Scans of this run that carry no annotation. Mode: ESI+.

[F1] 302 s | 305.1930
91.0553 (19.33%)
94.0316 (6.93%)
95.0919 (8.40%)
96.0454 (21.01%)
109.0694 (7.15%)
114.0568 (7.99%)
121.0933 (7.99%)
123.0514 (9.67%)
123.0628 (19.12%)
123.0929 (20.60%)
124.0437 (6.93%)
124.1127 (7.99%)
141.0697 (14.08%)
147.0845 (7.99%)
148.1101 (8.40%)
149.0264 (12.19%)
161.1162 (7.99%)
161.1302 (16.18%)
164.1462 (8.62%)
176.1079 (7.99%)
178.1265 (97.92%)
189.0916 (9.67%)
191.0985 (19.55%)
196.0606 (10.72%)
196.1303 (13.44%)
204.1358 (9.67%)
205.1348 (17.97%)
206.1183 (25.64%)
217.0901 (7.78%)
223.0760 (9.25%)
223.1437 (100.00%)
223.1855 (26.20%)
224.1945 (12.82%)
265.0626 (7.15%)
288.1873 (8.83%)
288.2675 (9.25%)

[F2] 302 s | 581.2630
111.0531 (44.19%)
123.0526 (34.12%)
153.0730 (26.37%)
171.0701 (31.79%)
210.1484 (53.52%)
210.1588 (41.09%)
215.1874 (27.15%)
227.1733 (27.92%)
268.1166 (36.45%)
281.1532 (27.15%)
313.6953 (38.78%)
329.1528 (36.45%)
332.2500 (26.37%)
345.2395 (57.40%)
355.1317 (60.47%)
390.3075 (28.70%)
396.8015 (33.34%)
404.1260 (40.33%)
424.1565 (27.15%)
435.3291 (28.70%)
457.2594 (30.23%)
499.2155 (100.00%)
500.8854 (62.80%)
501.3718 (72.12%)
509.8866 (91.50%)
510.3793 (44.19%)
523.2610 (34.12%)
523.2831 (38.00%)
524.2748 (30.23%)
549.4150 (31.01%)
563.3008 (63.78%)
564.3671 (31.79%)
567.8384 (29.46%)
572.3795 (37.22%)
573.4205 (26.37%)
573.9183 (41.07%)

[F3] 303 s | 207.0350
65.0405 (9.92%)
66.0414 (1.78%)
77.0363 (4.17%)
84.9605 (49.54%)
91.0526 (1.06%)
93.0314 (3.63%)
93.0365 (1.36%)
94.0425 (1.44%)
103.0213 (2.79%)
121.0290 (88.48%)
122.0329 (4.95%)
148.1210 (1.84%)
149.0241 (100.00%)
150.0287 (3.59%)
152.0634 (1.99%)
165.1176 (1.84%)
166.0688 (1.12%)
178.0649 (2.24%)
179.0887 (2.51%)
180.0818 (1.12%)
191.0767 (1.29%)
192.0511 (1.06%)
192.0845 (1.06%)
192.1003 (1.84%)
193.0955 (1.92%)

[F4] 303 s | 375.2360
72.0804 (56.92%)
81.0680 (22.04%)
91.0544 (30.76%)
114.0959 (25.26%)
142.0811 (37.66%)
143.0743 (30.48%)
147.0770 (35.88%)
147.0868 (59.18%)
147.1282 (24.79%)
152.0636 (25.26%)
162.1400 (29.85%)
175.0788 (48.59%)
193.0480 (28.00%)
200.1195 (23.42%)
201.0968 (55.11%)
204.1053 (53.63%)
205.1502 (24.79%)
207.0715 (27.09%)
213.0930 (44.55%)
217.0937 (22.50%)
225.1620 (52.33%)
241.1072 (41.78%)
242.1645 (26.17%)
269.1567 (24.79%)
275.1187 (27.09%)
286.1023 (26.17%)
286.1834 (23.42%)
317.1932 (24.25%)
340.2210 (81.29%)
340.2328 (100.00%)
344.2309 (24.33%)
357.1539 (34.89%)
358.1649 (30.29%)
358.2354 (41.06%)
358.2587 (25.38%)
359.2455 (41.78%)

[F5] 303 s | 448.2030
114.0939 (100.00%)
145.0918 (35.81%)
149.0210 (29.85%)
178.1362 (27.62%)
181.0993 (43.28%)
207.1226 (33.58%)
215.2111 (35.09%)
221.1471 (24.62%)
239.1904 (24.62%)
258.2434 (24.62%)
270.0668 (32.09%)
286.2489 (27.62%)
296.1802 (28.37%)
302.1201 (23.14%)
302.2295 (70.87%)
303.7407 (40.29%)
331.0858 (42.53%)
332.7247 (29.10%)
349.1996 (33.58%)
353.2902 (34.33%)
357.2399 (32.85%)
361.1627 (34.33%)
363.2381 (43.28%)
365.1973 (29.85%)
386.1183 (36.57%)
392.1908 (24.62%)
406.2227 (46.28%)
408.1201 (28.37%)
412.2462 (39.37%)
413.1428 (33.63%)
413.2364 (42.53%)
432.1180 (23.88%)
440.2453 (24.62%)

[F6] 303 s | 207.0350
65.0398 (9.65%)
77.0394 (2.13%)
79.0581 (2.51%)
84.9605 (30.62%)
93.0368 (5.01%)
105.0338 (1.73%)
121.0295 (80.08%)
122.0327 (3.27%)
122.0382 (1.70%)
124.0450 (1.16%)
149.0249 (100.00%)
150.0307 (5.45%)

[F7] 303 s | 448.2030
96.0796 (33.59%)
100.1101 (32.01%)
104.0687 (37.49%)
109.1053 (35.15%)
112.1106 (34.36%)
114.0891 (81.25%)
128.0813 (53.11%)
152.0662 (36.70%)
167.0302 (32.01%)
172.1095 (84.32%)
174.0602 (35.93%)
188.1043 (30.46%)
203.0756 (34.36%)
204.9972 (28.90%)
218.0529 (29.67%)
238.1627 (32.80%)
240.0216 (32.80%)
240.1212 (35.93%)
246.1172 (100.00%)
254.1476 (32.01%)
262.7270 (71.87%)
278.1994 (38.28%)
286.1863 (45.68%)
292.0962 (30.46%)
299.0728 (29.67%)
299.2081 (61.68%)
322.2538 (64.84%)
341.2350 (28.90%)
367.1541 (30.46%)
387.0652 (31.25%)
390.0665 (33.59%)
403.2907 (55.46%)
407.0874 (38.28%)
431.0895 (31.25%)
438.2602 (59.34%)

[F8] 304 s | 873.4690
436.2277 (0.65%)
529.1667 (0.58%)
676.3170 (0.51%)
814.8409 (0.64%)
873.4690 (100.00%)

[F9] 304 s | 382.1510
114.0858 (5.22%)
114.0948 (14.27%)
117.0753 (7.09%)
123.0874 (4.73%)
131.0056 (4.86%)
141.1170 (5.25%)
149.0233 (4.73%)
151.0744 (5.12%)
156.0358 (5.25%)
190.0587 (5.77%)
190.1414 (8.53%)
210.1479 (5.12%)
213.1952 (5.51%)
224.9512 (7.09%)
241.0890 (10.37%)
242.0879 (6.70%)
272.2038 (6.30%)
279.7989 (7.75%)
280.2082 (17.46%)
281.1379 (7.22%)
281.2106 (100.00%)
283.1335 (6.83%)
291.1277 (7.61%)
295.0738 (4.99%)
307.2484 (5.51%)
307.6845 (17.06%)
316.1492 (8.14%)
326.2839 (6.30%)
334.1588 (97.32%)
335.1596 (9.98%)
337.1235 (4.73%)
337.1404 (7.09%)
341.1295 (9.32%)
364.2017 (11.03%)
365.2448 (5.77%)
382.1485 (6.71%)

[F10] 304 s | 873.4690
183.1135 (0.65%)
316.1238 (0.54%)
515.2393 (0.69%)
537.0944 (0.67%)
579.0690 (0.62%)
591.3173 (0.51%)
595.5690 (0.64%)
610.4133 (0.70%)
632.3044 (0.53%)
646.7303 (1.39%)
655.1797 (0.69%)
680.2712 (0.61%)
718.6743 (1.02%)
734.1033 (0.61%)
740.0546 (0.78%)
794.2296 (0.53%)
817.6892 (0.70%)
831.2117 (1.33%)
844.6171 (1.01%)
849.7700 (0.57%)
855.3241 (1.18%)
856.3140 (0.59%)
857.4572 (0.65%)
873.4705 (100.00%)

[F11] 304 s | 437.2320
100.1153 (43.41%)
112.1118 (36.79%)
114.0890 (82.05%)
118.0898 (35.84%)
140.0904 (56.62%)
145.1109 (42.46%)
149.0309 (51.88%)
177.1161 (41.50%)
196.0637 (33.96%)
204.9906 (42.46%)
210.1519 (42.46%)
215.0945 (33.96%)
229.0539 (46.25%)
238.2360 (61.33%)
245.0907 (35.84%)
245.1099 (38.67%)
254.2086 (40.58%)
255.2201 (33.96%)
262.1429 (33.96%)
265.9713 (36.79%)
270.1420 (33.02%)
275.2129 (87.71%)
283.1785 (40.58%)
293.1932 (33.96%)
300.0979 (40.58%)
324.0799 (33.96%)
336.1716 (54.71%)
337.2199 (35.84%)
349.2035 (78.29%)
355.2016 (45.29%)
355.2207 (35.46%)
391.2245 (46.25%)
419.2182 (100.00%)
419.2688 (71.67%)
435.2248 (47.17%)

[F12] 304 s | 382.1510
110.0992 (12.62%)
112.1142 (6.31%)
114.0917 (12.39%)
114.0993 (16.00%)
122.9771 (5.64%)
131.0931 (6.48%)
137.1339 (5.31%)
149.0169 (8.87%)
149.0287 (23.67%)
150.0253 (11.46%)
151.0472 (9.80%)
151.0649 (6.81%)
151.1138 (5.48%)
178.1171 (5.64%)
205.1244 (6.47%)
207.0619 (6.98%)
210.1622 (5.48%)
215.1472 (7.31%)
219.1365 (7.80%)
230.2212 (6.81%)
254.9984 (8.97%)
259.1478 (8.47%)
259.9925 (6.48%)
280.1917 (7.70%)
280.2040 (23.44%)
281.2121 (100.00%)
294.1861 (6.48%)
321.1633 (7.31%)
326.2026 (6.98%)
334.1605 (70.98%)
335.1486 (6.14%)
335.1653 (13.78%)
342.2419 (6.14%)
346.0911 (7.47%)
366.2437 (6.14%)
371.3444 (5.48%)

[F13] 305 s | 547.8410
128.0755 (51.43%)
337.2216 (51.43%)
375.2753 (98.12%)
435.0159 (80.98%)
440.1032 (54.29%)
447.2422 (57.14%)
476.3435 (88.35%)
504.7287 (100.00%)
530.2682 (50.49%)

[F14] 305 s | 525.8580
113.1123 (21.11%)
114.0911 (100.00%)
115.0925 (14.32%)
196.1752 (20.61%)
210.1496 (37.30%)
212.1751 (22.56%)
226.1985 (23.21%)
227.1744 (21.52%)
227.1828 (16.61%)
228.1607 (76.81%)
241.1555 (17.36%)
244.2053 (25.39%)
268.2205 (94.14%)
268.7220 (16.66%)
303.9095 (13.88%)
324.7531 (49.46%)
325.2549 (26.95%)
333.2701 (40.36%)
337.2160 (13.37%)
340.2571 (29.35%)
341.2410 (41.65%)
342.2560 (36.23%)
358.2829 (18.23%)
381.2984 (44.04%)
388.7882 (21.69%)
389.8113 (15.66%)
395.2791 (22.13%)
396.7597 (15.19%)
397.7948 (16.49%)
435.3444 (28.03%)
444.8454 (20.61%)
453.3483 (18.23%)
453.8387 (34.28%)
507.8724 (13.67%)
508.2528 (13.24%)
509.2797 (16.27%)

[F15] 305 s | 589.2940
87.0423 (71.29%)
185.1626 (39.99%)
215.1472 (78.78%)
259.1652 (46.25%)
282.1772 (50.00%)
299.2121 (42.50%)
304.1397 (54.99%)
307.6720 (52.51%)
311.1834 (100.00%)
322.2555 (42.50%)
340.2723 (47.49%)
345.7227 (77.51%)
381.6505 (41.27%)
384.6597 (45.01%)
437.7275 (41.27%)
453.3017 (37.52%)
464.2299 (39.99%)
510.4056 (37.52%)
534.3976 (43.74%)
541.6940 (37.52%)
548.2753 (45.01%)
556.6269 (42.50%)
562.3752 (45.01%)
572.3044 (46.25%)
572.3410 (38.76%)
572.3581 (50.80%)
581.9066 (68.74%)
581.9409 (51.24%)
582.3963 (41.27%)

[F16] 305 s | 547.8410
348.2372 (47.46%)
479.0315 (58.88%)
480.5611 (45.56%)
484.3484 (100.00%)
490.3330 (67.09%)
525.8098 (60.73%)
526.3459 (41.76%)

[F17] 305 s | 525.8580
114.0928 (100.00%)
115.0951 (15.41%)
131.1283 (10.28%)
209.1691 (16.88%)
210.1599 (10.24%)
227.1723 (17.74%)
228.1605 (33.33%)
241.1573 (12.19%)
268.2136 (31.84%)
297.2602 (12.19%)
302.0729 (12.19%)
322.2467 (11.82%)
323.2487 (21.70%)
324.7535 (36.52%)
324.7664 (16.64%)
325.2550 (22.02%)
332.2463 (11.16%)
340.2561 (24.08%)
341.2428 (9.72%)
341.2564 (16.86%)
377.6661 (22.91%)
381.2926 (34.13%)
381.3306 (12.78%)
381.8004 (14.98%)
389.8068 (30.93%)
396.3294 (21.44%)
397.2977 (13.62%)
397.3115 (10.17%)
435.3312 (10.72%)
453.3265 (9.97%)
453.3609 (11.80%)
453.8370 (13.51%)
454.3466 (25.63%)
467.3310 (12.04%)
516.8754 (11.90%)

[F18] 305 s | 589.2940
120.0910 (26.20%)
179.0715 (26.20%)
182.0842 (40.49%)
207.0711 (61.90%)
209.1708 (30.15%)
244.2117 (27.77%)
280.1589 (39.69%)
328.1309 (44.44%)
331.1703 (32.54%)
405.7967 (100.00%)
407.1682 (27.77%)
414.7648 (46.82%)
430.2736 (31.74%)
441.3137 (56.36%)
461.2335 (33.33%)
467.3512 (41.28%)
485.2304 (30.15%)
504.1948 (27.77%)
508.3519 (32.54%)
531.2314 (26.20%)
540.3790 (30.95%)
545.7753 (30.95%)
549.5848 (26.20%)
580.8912 (47.62%)
581.9217 (36.51%)
582.3803 (72.21%)

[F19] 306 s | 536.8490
114.0951 (38.92%)
128.0742 (12.10%)
182.1580 (16.43%)
196.1884 (8.37%)
210.1471 (18.98%)
228.1615 (8.37%)
233.1430 (15.69%)
241.1575 (10.31%)
279.2132 (13.35%)
280.2127 (9.71%)
287.7187 (7.92%)
335.7446 (7.17%)
336.2497 (13.15%)
341.2465 (25.25%)
342.7396 (22.12%)
343.7505 (8.22%)
351.2547 (9.98%)
351.7445 (31.34%)
392.2948 (9.88%)
399.2825 (11.78%)
407.3037 (8.96%)
407.7890 (56.27%)
408.2807 (43.18%)
408.7851 (49.46%)
409.2770 (11.66%)
413.7767 (10.16%)
416.8075 (13.66%)
446.2003 (7.32%)
455.8216 (17.04%)
464.3361 (47.23%)
464.8300 (100.00%)
464.8569 (11.74%)
465.3238 (40.35%)
466.3482 (9.27%)
472.8426 (14.94%)
474.3676 (8.37%)

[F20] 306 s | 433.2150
86.0606 (12.29%)
100.1138 (45.17%)
112.1111 (13.24%)
114.0978 (78.31%)
115.0939 (17.37%)
124.0792 (16.04%)
138.0604 (22.97%)
207.1194 (12.57%)
213.1936 (23.26%)
213.2083 (12.30%)
223.0369 (13.89%)
228.1598 (24.85%)
248.2166 (23.26%)
263.1974 (12.83%)
264.0100 (13.63%)
265.2353 (12.57%)
277.1268 (12.29%)
279.2080 (16.38%)
282.2520 (13.10%)
296.2628 (12.57%)
304.7603 (87.67%)
305.2709 (33.95%)
306.1128 (12.29%)
326.2832 (18.45%)
329.1726 (15.51%)
338.1131 (15.23%)
347.1618 (12.83%)
351.1959 (12.03%)
361.3007 (49.83%)
361.8151 (13.12%)
375.1985 (100.00%)
375.2180 (20.26%)
376.1913 (19.77%)
396.3277 (27.79%)
398.2054 (13.63%)
415.1961 (42.23%)

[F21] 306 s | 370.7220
74.0647 (9.21%)
86.0972 (100.00%)
109.0522 (10.07%)
121.0776 (8.47%)
130.0535 (9.95%)
142.1246 (22.72%)
148.9908 (8.47%)
150.1396 (6.14%)
152.1068 (7.00%)
157.1355 (60.55%)
171.1161 (6.76%)
185.1299 (49.49%)
187.0388 (5.77%)
187.1470 (9.95%)
188.1559 (7.49%)
199.1825 (17.81%)
200.1872 (5.89%)
212.1311 (31.84%)
215.1418 (11.79%)
227.1776 (7.61%)
252.1901 (5.55%)
253.1952 (5.89%)
255.0920 (13.05%)
261.1881 (7.12%)
280.1421 (7.24%)
286.1753 (12.52%)
287.1799 (9.70%)
287.9831 (6.51%)
290.1164 (6.14%)
293.1758 (6.26%)
308.1297 (6.61%)
312.2877 (6.76%)
315.6805 (7.98%)
330.1953 (9.45%)
352.2334 (6.26%)
353.2287 (5.47%)

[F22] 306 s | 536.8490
114.0919 (59.08%)
115.0997 (11.31%)
210.1470 (11.90%)
227.1781 (12.94%)
228.1614 (20.41%)
279.2136 (16.29%)
286.1942 (16.71%)
294.7125 (19.42%)
295.2060 (12.94%)
295.6999 (11.49%)
323.2316 (18.37%)
331.7544 (11.49%)
335.7420 (12.92%)
335.7548 (13.81%)
336.2523 (22.55%)
351.2498 (23.39%)
351.7425 (12.11%)
392.2890 (14.20%)
400.2775 (24.01%)
400.8079 (17.33%)
407.7936 (100.00%)
408.2866 (85.34%)
408.7899 (37.58%)
455.8242 (13.78%)
464.3279 (72.01%)
464.3465 (22.83%)
464.8247 (95.03%)
464.8514 (13.16%)
465.3294 (63.49%)
465.3591 (16.71%)
465.8383 (27.76%)
473.3538 (31.57%)
495.3194 (12.53%)
502.3453 (11.69%)
506.1694 (11.69%)
528.3561 (14.69%)

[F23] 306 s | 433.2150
100.1138 (16.50%)
103.0473 (17.15%)
112.1105 (18.72%)
114.0911 (38.44%)
114.0981 (40.24%)
133.0867 (13.59%)
149.0253 (33.33%)
155.1365 (14.93%)
193.1191 (16.50%)
196.1702 (34.96%)
213.1952 (28.28%)
227.1119 (13.59%)
227.1856 (28.81%)
236.1255 (16.18%)
241.1295 (13.27%)
248.2120 (32.16%)
248.2209 (47.28%)
256.7326 (17.80%)
265.2295 (40.14%)
283.2353 (12.94%)
304.7589 (100.00%)
313.2769 (21.28%)
317.1216 (18.13%)
319.1308 (19.09%)
332.2047 (12.94%)
343.1106 (38.85%)
357.4036 (13.27%)
361.2993 (58.59%)
375.1870 (27.82%)
375.2072 (71.85%)
379.3081 (16.83%)
388.1433 (13.27%)
401.8094 (18.13%)
413.3677 (29.78%)
415.1891 (21.68%)
415.2047 (21.60%)

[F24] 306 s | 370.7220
84.0494 (10.50%)
86.0955 (100.00%)
86.1021 (24.91%)
100.1122 (24.32%)
112.0399 (12.16%)
112.1190 (12.34%)
114.0900 (24.13%)
114.0973 (35.55%)
130.0471 (27.93%)
130.0552 (23.17%)
152.1101 (13.76%)
156.1490 (13.45%)
157.1333 (75.63%)
158.1436 (9.58%)
169.1363 (11.05%)
185.1271 (40.70%)
185.1425 (24.52%)
186.1358 (13.09%)
187.0462 (19.17%)
199.1847 (33.30%)
204.9830 (9.95%)
207.0722 (11.79%)
207.0878 (12.52%)
212.1183 (13.34%)
212.1360 (40.92%)
216.1515 (14.00%)
227.1801 (13.45%)
231.0984 (13.09%)
232.1144 (11.79%)
240.1684 (11.05%)
241.1629 (12.52%)
248.1304 (20.45%)
255.0814 (13.64%)
285.1342 (18.24%)
287.1847 (11.05%)
312.1964 (22.62%)

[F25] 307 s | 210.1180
55.0545 (12.62%)
80.0535 (11.46%)
82.0660 (100.00%)
83.0700 (13.98%)
92.0520 (16.75%)
92.0577 (9.07%)
110.0624 (54.39%)
110.0702 (10.80%)
115.0563 (8.74%)
123.0782 (9.90%)
129.0246 (8.54%)
140.9610 (15.15%)
142.0740 (8.15%)
153.0692 (18.37%)
153.0761 (14.45%)
154.0777 (29.71%)
164.1443 (55.32%)
164.1548 (20.61%)
166.0752 (29.52%)
167.0715 (22.52%)
167.0844 (17.48%)
168.0900 (9.18%)
168.1034 (33.81%)
169.0518 (12.04%)
170.0286 (11.46%)
181.0641 (12.43%)
181.0883 (19.63%)
182.1014 (24.46%)
192.0831 (32.81%)
193.0911 (68.95%)
194.1010 (27.15%)
195.0800 (14.87%)
195.1022 (8.74%)
195.1099 (13.01%)
196.0922 (37.16%)
196.0993 (10.96%)

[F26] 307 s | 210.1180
65.0463 (7.60%)
80.0467 (5.40%)
82.0664 (100.00%)
83.0933 (10.04%)
110.0543 (7.54%)
110.0610 (9.49%)
112.0478 (5.97%)
129.0727 (5.56%)
153.0577 (6.84%)
153.0761 (15.39%)
155.0823 (5.83%)
164.1435 (42.09%)
164.1538 (14.53%)
165.0734 (5.70%)
166.0682 (7.96%)
166.0803 (14.69%)
167.0683 (19.12%)
167.0785 (14.66%)
167.0900 (5.83%)
168.0801 (5.83%)
168.0974 (16.54%)
178.0825 (10.58%)
181.0617 (6.92%)
181.0869 (12.62%)
181.1031 (6.11%)
182.0663 (8.82%)
183.0760 (20.04%)
183.0863 (6.56%)
183.1159 (5.73%)
192.0850 (15.47%)
192.1423 (6.65%)
193.0907 (13.84%)
194.0892 (7.39%)
194.0995 (17.72%)
195.0780 (6.51%)
196.0923 (46.95%)

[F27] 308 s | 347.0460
105.0793 (4.01%)
114.0918 (2.88%)
117.1523 (2.57%)
121.0294 (6.93%)
121.0424 (2.82%)
127.0220 (3.57%)
133.0660 (3.45%)
149.0245 (100.00%)
150.0262 (9.95%)
151.1122 (2.50%)
165.0262 (2.82%)
165.0692 (3.88%)
169.0782 (3.51%)
171.0001 (2.50%)
171.0104 (14.22%)
207.0647 (23.61%)
208.0726 (5.82%)
209.0989 (2.50%)
209.1769 (3.45%)
212.0697 (2.57%)
221.1349 (5.93%)
222.1289 (3.19%)
228.1649 (4.01%)
229.0468 (11.04%)
229.0560 (7.70%)
230.2262 (3.01%)
247.1414 (3.70%)
250.1244 (3.13%)
256.0633 (2.63%)
265.1635 (6.51%)
283.1748 (3.38%)
289.1975 (2.82%)
303.2130 (2.76%)
305.1933 (2.57%)
307.1570 (14.45%)
329.1807 (2.69%)

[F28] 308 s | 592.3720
89.0605 (30.64%)
89.0658 (13.62%)
90.0635 (6.06%)
99.0495 (19.76%)
99.0776 (7.50%)
99.0824 (22.39%)
113.1001 (6.91%)
133.0888 (100.00%)
134.0892 (7.51%)
141.0893 (9.09%)
143.1103 (15.64%)
175.0977 (9.94%)
177.1144 (46.73%)
187.1286 (9.65%)
187.1394 (11.15%)
195.1219 (13.94%)
221.1375 (8.36%)
231.1626 (11.67%)
242.1468 (7.03%)
275.1897 (14.06%)
283.1773 (6.91%)
303.1982 (6.91%)
314.2111 (59.42%)
315.2072 (13.55%)
341.2553 (6.67%)
353.0407 (7.76%)
371.2311 (6.18%)
399.0460 (13.21%)
414.7867 (11.27%)
447.3158 (7.76%)
475.0860 (6.54%)
520.2006 (9.45%)
548.2120 (8.42%)
571.3728 (6.30%)
575.3687 (36.25%)
575.3885 (20.45%)

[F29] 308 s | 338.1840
114.0907 (3.41%)
115.0924 (3.41%)
124.0780 (8.79%)
129.0644 (9.52%)
142.0834 (4.79%)
144.1167 (7.12%)
149.0292 (7.91%)
153.0619 (4.65%)
179.0741 (4.86%)
189.0667 (12.63%)
199.0782 (3.20%)
199.1844 (3.56%)
207.1028 (5.74%)
208.1143 (100.00%)
209.1133 (13.41%)
209.1255 (5.91%)
212.1216 (4.65%)
222.1176 (3.35%)
222.1298 (24.60%)
223.1311 (7.84%)
224.1661 (7.34%)
238.1293 (4.94%)
247.0822 (6.54%)
254.1550 (42.49%)
255.1209 (8.44%)
255.1579 (9.52%)
256.1478 (7.55%)
277.1492 (5.65%)
279.1621 (11.77%)
291.1635 (5.23%)
292.1691 (28.89%)
292.1841 (4.74%)
293.1731 (12.27%)
294.1896 (6.97%)
320.2247 (3.22%)
323.1867 (10.02%)

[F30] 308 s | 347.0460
81.0711 (3.57%)
98.0655 (3.99%)
114.0914 (4.08%)
118.1442 (3.65%)
130.0877 (3.65%)
131.9844 (3.65%)
133.0688 (4.76%)
136.0935 (3.06%)
148.1277 (13.49%)
149.0219 (100.00%)
149.0321 (26.68%)
150.0255 (6.80%)
171.0058 (37.45%)
189.1395 (4.08%)
197.0986 (5.18%)
205.1414 (3.23%)
207.0659 (44.04%)
208.0643 (5.31%)
210.0397 (3.14%)
215.0534 (3.82%)
223.0928 (3.23%)
225.0935 (4.91%)
229.0475 (22.67%)
229.0599 (4.51%)
230.0533 (4.25%)
265.1471 (3.23%)
265.1620 (3.51%)
284.1575 (4.25%)
288.1481 (4.25%)
301.1945 (3.49%)
307.1537 (15.81%)
307.1786 (3.65%)
319.2407 (3.23%)
323.2475 (3.91%)
329.2404 (3.23%)
329.2774 (3.74%)

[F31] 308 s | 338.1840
112.1163 (8.15%)
124.0782 (13.36%)
133.0949 (6.97%)
137.0953 (6.71%)
142.0891 (13.59%)
154.1226 (5.91%)
167.0727 (6.26%)
188.1546 (5.91%)
207.1005 (6.48%)
207.1150 (10.51%)
208.1152 (100.00%)
213.2029 (6.03%)
217.1674 (6.38%)
222.1285 (34.75%)
236.0444 (8.04%)
238.1295 (13.36%)
238.1626 (6.86%)
239.1315 (13.12%)
254.1548 (43.27%)
256.1021 (15.96%)
256.1637 (7.45%)
257.1094 (7.21%)
274.1538 (6.95%)
275.1625 (5.91%)
277.1456 (13.08%)
279.1665 (6.86%)
280.0841 (6.15%)
292.1669 (67.28%)
293.1845 (11.47%)
294.1771 (6.07%)
298.1016 (6.58%)
320.2191 (10.63%)
321.1578 (6.74%)
321.2161 (6.77%)
323.1826 (8.39%)
323.2052 (10.88%)

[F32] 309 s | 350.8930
82.0309 (21.13%)
82.0690 (17.14%)
93.0770 (13.38%)
96.0791 (30.98%)
100.1092 (36.79%)
112.1129 (10.57%)
114.0926 (100.00%)
115.0758 (10.80%)
127.1236 (10.10%)
128.0659 (12.21%)
131.0591 (9.63%)
131.0935 (10.10%)
141.1202 (42.26%)
148.1241 (45.53%)
149.0231 (15.49%)
149.0965 (9.86%)
154.1208 (10.33%)
155.1283 (15.49%)
182.1565 (18.16%)
189.0664 (17.83%)
193.0854 (9.63%)
196.1807 (21.59%)
210.1562 (16.81%)
211.1454 (9.63%)
213.1982 (22.30%)
226.1917 (14.78%)
230.2259 (10.80%)
234.1574 (11.97%)
250.1619 (10.33%)
254.1320 (17.83%)
275.1088 (9.63%)
310.2766 (10.10%)
311.1866 (43.36%)
312.2627 (11.74%)
323.2477 (10.33%)
326.2823 (10.33%)

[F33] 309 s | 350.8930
83.0845 (12.84%)
100.1124 (21.20%)
100.1171 (12.84%)
110.0598 (11.65%)
112.1156 (11.65%)
114.0911 (100.00%)
114.1025 (24.94%)
115.1003 (11.05%)
117.1442 (11.35%)
126.0886 (14.98%)
132.0908 (18.82%)
141.1140 (13.75%)
148.1212 (40.38%)
148.1285 (13.54%)
155.1127 (12.84%)
155.1328 (14.76%)
156.9576 (12.25%)
161.0828 (29.27%)
182.1557 (25.37%)
196.1655 (17.92%)
196.1766 (47.19%)
209.1678 (13.44%)
210.1515 (21.02%)
210.1592 (30.91%)
213.1949 (47.49%)
229.2109 (11.65%)
234.1583 (12.84%)
251.1613 (12.25%)
280.1621 (11.05%)
305.2969 (11.95%)
311.1880 (77.00%)
312.2695 (18.23%)
316.1712 (15.54%)
326.2859 (64.84%)
333.2694 (15.54%)
334.2496 (11.05%)

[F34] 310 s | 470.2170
114.0890 (39.18%)
114.0974 (100.00%)
149.0253 (24.09%)
167.0539 (17.89%)
207.0610 (44.69%)
209.1617 (22.61%)
209.1785 (19.63%)
220.1787 (13.66%)
220.1875 (22.94%)
227.1695 (12.43%)
228.1548 (16.91%)
228.1678 (35.70%)
250.1597 (13.92%)
268.2172 (54.77%)
268.2268 (56.46%)
268.7065 (16.37%)
268.7201 (70.33%)
276.7336 (24.28%)
292.0831 (15.15%)
301.1119 (12.92%)
316.2276 (27.84%)
324.7579 (43.17%)
325.2546 (24.38%)
325.2663 (18.92%)
326.2717 (23.40%)
340.7683 (23.85%)
341.1394 (20.38%)
341.2419 (14.17%)
342.2526 (12.92%)
350.7047 (24.09%)
370.2258 (20.63%)
383.0787 (12.92%)
417.1568 (15.15%)
436.3192 (20.87%)
453.2472 (12.17%)
454.3445 (13.66%)

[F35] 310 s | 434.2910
91.0519 (15.05%)
100.1188 (32.10%)
112.1106 (31.64%)
114.0863 (27.29%)
114.0926 (100.00%)
115.0915 (18.43%)
146.9310 (17.50%)
151.0057 (14.43%)
155.1303 (26.11%)
192.1344 (21.50%)
205.1056 (15.97%)
207.0674 (35.62%)
209.1635 (12.59%)
213.1978 (14.74%)
220.1906 (36.23%)
230.2251 (17.20%)
246.1915 (14.43%)
254.2057 (15.97%)
272.1404 (16.28%)
273.1981 (14.13%)
334.2101 (13.21%)
350.1929 (14.43%)
362.3047 (19.96%)
370.2792 (18.74%)
378.3141 (14.43%)
395.3459 (13.52%)
406.2112 (19.05%)
416.3134 (14.13%)
416.3346 (12.90%)
417.2759 (15.35%)
417.3617 (13.82%)

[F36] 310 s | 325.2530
93.0696 (2.89%)
95.0844 (3.34%)
96.0828 (3.42%)
110.0932 (3.04%)
114.1008 (3.39%)
119.0861 (2.81%)
127.0834 (3.80%)
129.0768 (3.73%)
131.0822 (2.96%)
131.0889 (4.23%)
148.1254 (7.68%)
149.1336 (5.17%)
158.0634 (3.65%)
165.1071 (3.96%)
173.1311 (4.94%)
186.0537 (3.34%)
208.1689 (100.00%)
209.1725 (11.18%)
213.1937 (9.31%)
225.0721 (3.88%)
226.1728 (10.28%)
226.1849 (32.25%)
227.1812 (4.48%)
234.0271 (3.27%)
241.1430 (2.89%)
243.2095 (11.79%)
244.1806 (5.63%)
253.1071 (3.42%)
262.1633 (4.64%)
265.1869 (5.02%)
275.1440 (3.04%)
278.1868 (3.04%)
285.1433 (3.04%)
307.1006 (2.89%)
307.1484 (3.12%)
308.0880 (4.33%)

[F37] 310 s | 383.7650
83.0869 (10.71%)
96.0836 (15.46%)
100.1129 (34.16%)
100.1222 (8.15%)
114.0915 (100.00%)
114.0990 (40.63%)
115.0971 (10.44%)
131.1127 (8.54%)
155.1278 (22.50%)
161.0590 (6.92%)
164.1454 (7.18%)
166.1265 (13.15%)
195.9113 (6.78%)
196.1637 (10.36%)
196.1722 (18.21%)
209.1645 (16.41%)
210.0868 (7.39%)
210.1440 (8.41%)
212.1726 (17.99%)
212.1828 (20.10%)
213.1992 (11.52%)
214.2084 (6.78%)
227.1835 (18.03%)
230.2144 (7.99%)
252.2175 (6.78%)
266.2114 (8.81%)
299.1305 (24.53%)
301.2635 (7.18%)
323.1597 (8.41%)
323.2393 (22.14%)
323.2862 (7.59%)
324.1439 (10.16%)
326.2749 (6.88%)
337.1459 (7.46%)
366.2550 (7.86%)
367.1714 (7.59%)

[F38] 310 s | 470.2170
114.0929 (100.00%)
149.0273 (16.58%)
155.1349 (26.20%)
156.1025 (18.50%)
178.1277 (13.14%)
207.0637 (24.82%)
209.1637 (29.21%)
213.1968 (16.31%)
227.1827 (30.92%)
228.1624 (53.56%)
229.0951 (12.69%)
233.1973 (23.36%)
245.1836 (17.04%)
262.1183 (19.96%)
268.2162 (37.25%)
268.2330 (30.65%)
268.7107 (12.98%)
268.7271 (19.26%)
275.2120 (15.58%)
279.1579 (15.58%)
287.1246 (14.96%)
299.0935 (12.90%)
313.2265 (16.07%)
322.2434 (15.33%)
324.7605 (38.70%)
325.7622 (14.60%)
331.7660 (18.75%)
341.2477 (32.01%)
342.2531 (20.44%)
358.2796 (17.04%)
359.1443 (14.37%)
359.1569 (29.63%)
370.2301 (17.77%)
375.6605 (17.28%)
384.2338 (15.09%)
454.3335 (14.85%)

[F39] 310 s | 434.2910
72.0506 (20.85%)
114.0931 (100.00%)
115.0941 (22.54%)
157.1408 (13.80%)
184.1429 (11.38%)
199.0309 (10.98%)
213.1920 (10.70%)
220.1893 (27.89%)
221.0713 (14.65%)
221.1039 (11.27%)
229.0480 (17.47%)
229.2021 (12.96%)
268.2233 (15.21%)
272.1386 (15.77%)
276.7266 (22.82%)
277.2302 (15.85%)
281.1907 (14.37%)
301.2794 (13.80%)
318.1628 (10.43%)
327.3005 (10.43%)
332.1147 (12.11%)
335.1495 (14.37%)
341.7891 (43.10%)
344.1210 (21.41%)
350.7447 (10.98%)
362.2854 (10.98%)
378.3159 (10.70%)
385.7252 (12.11%)
415.1959 (10.70%)
416.3114 (16.62%)
417.2369 (15.50%)
417.2845 (18.60%)
418.2704 (14.37%)
434.2913 (28.86%)

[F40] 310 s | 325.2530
84.0852 (8.50%)
95.0835 (9.33%)
98.0929 (6.01%)
100.1202 (15.54%)
119.0854 (8.70%)
135.1277 (7.05%)
145.1050 (6.18%)
145.1100 (14.55%)
147.1174 (5.80%)
152.1092 (9.33%)
153.0619 (6.22%)
158.0567 (18.55%)
169.0944 (8.91%)
171.0581 (6.43%)
208.1655 (49.22%)
208.1758 (100.00%)
209.1709 (12.27%)
209.1798 (25.02%)
218.1765 (6.43%)
225.1727 (8.08%)
226.1459 (9.44%)
226.1554 (11.80%)
226.1784 (25.27%)
226.1890 (40.19%)
235.1336 (7.67%)
237.1364 (6.22%)
242.1236 (6.01%)
243.2058 (7.87%)
243.2184 (5.65%)
245.0540 (6.22%)
251.2039 (7.25%)
278.1615 (6.63%)
280.1672 (5.80%)
284.2163 (6.22%)
285.1566 (9.33%)
307.2352 (5.80%)

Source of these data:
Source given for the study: cover crops
Preparation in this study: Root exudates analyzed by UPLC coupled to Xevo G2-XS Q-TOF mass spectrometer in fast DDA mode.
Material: root exudate
Dataset: CoverCrop RootExudates LCMS/MS DDA
MassIVE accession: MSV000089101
